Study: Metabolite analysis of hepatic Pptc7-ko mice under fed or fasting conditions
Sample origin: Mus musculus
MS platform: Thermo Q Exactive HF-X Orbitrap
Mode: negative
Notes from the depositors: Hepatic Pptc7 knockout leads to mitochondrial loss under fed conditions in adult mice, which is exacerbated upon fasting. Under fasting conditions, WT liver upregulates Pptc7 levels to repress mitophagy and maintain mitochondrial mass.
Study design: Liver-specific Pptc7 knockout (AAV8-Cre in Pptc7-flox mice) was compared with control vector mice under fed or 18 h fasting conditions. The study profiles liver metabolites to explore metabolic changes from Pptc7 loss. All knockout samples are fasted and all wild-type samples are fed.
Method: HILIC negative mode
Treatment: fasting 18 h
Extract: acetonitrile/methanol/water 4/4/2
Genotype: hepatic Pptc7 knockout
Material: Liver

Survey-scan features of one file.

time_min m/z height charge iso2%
10.91 124.0065 5.0e6 - -
10.91 355.0882 3.2e6 1 -
10.91 71.0128 2.2e6 - -
10.91 562.0364 7.8e5 - -
10.91 408.0112 6.4e5 - -
10.92 132.9142 3.2e6 - -
10.92 96.9752 1.6e6 - -
10.92 91.0292 9.6e5 - -
10.93 254.9815 2.7e6 - -
10.93 662.6036 1.5e6 - -
10.93 165.0397 1.4e6 - -
10.93 267.0658 1.4e6 - -
10.93 380.1020 1.4e6 - -
10.93 78.9577 1.3e6 - -
10.93 209.0299 1.3e6 - -
10.93 231.0872 9.4e5 - -
10.93 744.1056 6.0e5 - -
10.94 135.0290 4.7e6 1 -
10.94 350.0915 4.5e6 - -
10.94 96.9685 9.2e5 - -
10.94 207.0142 7.5e5 - -
10.94 222.0439 7.3e5 - -
10.94 249.0551 6.0e5 - -
10.94 349.0433 1.2e6 - -
10.94 352.0710 6.5e5 - -
10.94 653.1404 6.5e5 - -
10.94 211.0010 6.0e5 - -
10.95 258.0383 2.0e6 - -
10.95 76.9690 5.7e5 - -
10.96 78.9580 2.9e6 - -
10.96 450.0293 1.5e6 - -
10.96 753.0866 1.5e6 1 -
10.96 368.0379 1.3e6 - -
10.96 96.9686 1.0e6 - -
10.96 480.0777 9.4e5 - -
10.96 347.9753 8.1e5 - -
10.96 372.0519 6.7e5 - -
10.97 665.0693 4.7e6 1 9
10.97 134.0462 2.9e6 - -
10.97 715.1013 2.2e6 1 -
